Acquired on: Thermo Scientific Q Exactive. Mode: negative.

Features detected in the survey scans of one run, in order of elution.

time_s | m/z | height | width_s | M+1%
141 | 327.037 | 8.3e5 | 3 | -
141 | 473.282 | 8.2e5 | 8 | 32
141 | 250.019 | 7.2e5 | 8 | -
141 | 635.503 | 6.9e5 | 4 | 62
141 | 345.243 | 4.3e5 | 5 | -
141 | 335.296 | 4.1e5 | 5 | -
141 | 263.013 | 3.9e5 | 9 | -
141 | 100.004 | 3.1e5 | 66 | -
141 | 263.130 | 2.9e5 | 4 | -
141 | 319.264 | 2.2e5 | 4 | -
141 | 168.066 | 2.1e5 | 5 | -
141 | 323.295 | 2.1e5 | 3 | -
141 | 287.202 | 1.9e5 | 2 | -
141 | 509.293 | 1.6e5 | 3 | -
141 | 650.278 | 1.5e5 | 5 | -
141 | 274.112 | 1.4e5 | 2 | -
142 | 592.225 | 9.0e5 | 9 | 48
142 | 659.503 | 6.5e5 | 3 | 51
142 | 229.196 | 2.5e5 | 3 | -
142 | 283.191 | 2.3e5 | 4 | -
142 | 338.315 | 2.3e5 | 3 | -
142 | 468.120 | 2.1e5 | 4 | -
142 | 348.159 | 1.7e5 | 2 | -
142 | 785.496 | 1.6e5 | 1 | -
142 | 288.609 | 4.5e5 | 2 | 40
142 | 661.517 | 2.6e5 | 4 | 25
142 | 300.619 | 2.6e5 | 2 | -
142 | 425.236 | 2.1e5 | 3 | -
142 | 332.258 | 1.9e5 | 3 | -
142 | 335.653 | 1.8e5 | 2 | -
142 | 138.019 | 4.3e5 | 6 | -
142 | 341.206 | 2.5e5 | 3 | -
142 | 112.955 | 2.3e5 | 2 | -
142 | 421.227 | 1.9e5 | 2 | -
142 | 323.188 | 6.3e5 | 5 | -
142 | 95.952 | 5.4e5 | 5 | -
142 | 304.407 | 4.6e5 | 4 | -
142 | 96.960 | 4.4e5 | 7 | -
142 | 201.022 | 3.6e5 | 5 | -
142 | 312.298 | 3.1e5 | 4 | -
